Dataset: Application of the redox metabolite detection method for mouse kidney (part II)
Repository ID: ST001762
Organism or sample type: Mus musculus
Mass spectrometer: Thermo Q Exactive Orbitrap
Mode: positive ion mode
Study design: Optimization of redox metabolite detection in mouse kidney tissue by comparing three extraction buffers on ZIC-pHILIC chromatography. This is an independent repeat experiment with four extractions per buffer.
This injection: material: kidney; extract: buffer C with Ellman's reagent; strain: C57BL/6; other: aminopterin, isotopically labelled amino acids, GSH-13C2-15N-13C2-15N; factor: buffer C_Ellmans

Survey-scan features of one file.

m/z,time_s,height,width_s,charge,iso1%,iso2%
71.073,591,2.0e5,20,-,-,-
888.649,591,1.9e5,10,-,-,-
184.346,591,1.8e5,12,-,-,-
183.802,591,1.6e5,17,-,-,-
159.149,591,1.3e5,32,-,-,-
427.106,592,7.8e5,12,1,21,-
710.117,592,5.6e5,13,1,36,-
144.065,592,5.2e5,23,-,-,-
187.001,592,4.7e5,20,-,-,-
118.066,592,3.8e5,10,-,-,-
412.113,592,3.7e5,15,-,-,-
462.147,592,3.6e5,16,-,-,-
323.002,592,3.0e5,12,-,-,-
188.997,592,1.9e5,17,-,-,-
410.059,592,1.7e5,12,-,-,-
76.459,592,1.5e5,9,-,-,-
237.196,592,1.4e5,13,-,-,-
183.733,592,1.2e5,9,-,-,-
74.024,594,8.3e5,13,-,-,-
499.240,594,8.1e5,12,1,13,-
230.991,594,6.4e5,13,-,-,-
417.187,594,5.6e5,15,-,-,-
271.103,594,5.6e5,15,-,-,-
111.092,594,5.0e5,145,-,-,-
86.096,594,4.8e5,12,-,-,-
401.151,594,3.4e5,19,-,-,-
296.160,594,2.4e5,12,-,-,-
135.042,594,2.4e5,13,-,-,-
306.129,594,2.2e5,15,-,-,-
248.053,594,2.0e5,12,-,-,-
529.048,594,1.8e5,18,-,-,-
210.196,595,6.7e5,125,-,-,-
345.105,595,5.5e5,12,-,-,-
263.049,595,4.2e5,20,-,-,-
631.114,595,3.8e5,10,-,-,-
252.108,595,3.3e5,27,-,-,-
125.071,595,1.8e5,43,-,-,-
364.074,595,1.5e5,6,-,-,-
292.114,597,8.7e5,15,-,-,-
399.235,597,1.4e5,9,-,-,-
356.087,598,6.5e5,12,-,-,-
345.034,598,5.2e5,12,-,-,-
190.047,598,5.1e5,13,-,-,-
611.103,598,3.4e5,14,-,-,-
367.017,598,3.4e5,7,-,-,-
328.125,598,3.0e5,15,-,-,-
315.129,598,2.3e5,10,-,-,-
113.071,598,1.8e5,18,-,-,-
364.064,598,1.8e5,7,-,-,-
115.123,598,1.7e5,70,-,-,-
470.030,598,1.5e5,7,-,-,-
792.590,598,1.4e5,34,-,-,-
272.980,598,1.3e5,11,-,-,-
114.055,598,1.1e5,12,-,-,-
468.017,600,3.2e5,19,-,-,-
622.033,600,2.9e5,11,-,-,-
302.182,600,2.7e5,14,-,-,-
250.998,600,2.5e5,21,-,-,-
302.063,600,2.4e5,21,-,-,-
321.166,600,2.2e5,15,-,-,-
598.000,600,1.7e5,21,-,-,-
491.032,600,1.6e5,10,-,-,-
416.054,600,1.5e5,10,-,-,-
600.050,600,1.5e5,7,-,-,-
806.568,600,1.1e5,7,-,-,-
353.170,600,9.8e4,8,-,-,-
250.093,602,4.0e5,39,-,-,-
336.140,602,3.5e5,12,-,-,-
482.198,602,3.4e5,14,-,-,-
218.079,602,3.4e5,12,-,-,-
497.057,602,3.3e5,10,-,-,-
97.028,602,2.9e5,6,-,-,-
458.081,602,2.6e5,10,-,-,-
450.006,602,2.0e5,19,-,-,-
141.139,602,1.3e5,12,-,-,-
451.007,602,9.7e4,13,-,-,-
450.019,604,8.6e5,15,-,-,-
310.113,604,7.2e5,12,-,-,-
275.052,604,5.9e5,14,-,-,-
339.070,604,3.2e5,12,-,-,-
238.092,604,2.4e5,17,-,-,-
483.150,604,2.4e5,13,-,-,-
752.072,604,1.8e5,11,-,-,-
519.039,604,1.7e5,10,-,-,-
307.150,604,1.5e5,17,-,-,-
284.053,604,1.5e5,17,-,-,-
855.066,604,1.5e5,8,-,-,-
246.145,604,1.4e5,10,-,-,-
145.061,604,1.2e5,14,-,-,-
113.060,604,9.6e4,9,-,-,-
164.055,606,9.2e5,15,-,-,-
249.063,606,7.5e5,15,-,-,-
360.150,606,5.8e5,29,-,-,-
246.156,606,4.8e5,22,-,-,-
422.036,606,2.1e5,15,-,-,-
216.098,606,2.0e5,17,-,-,-
342.070,606,1.9e5,11,-,-,-
213.016,606,1.7e5,13,-,-,-
388.182,606,1.3e5,24,-,-,-
373.172,606,1.3e5,13,-,-,-
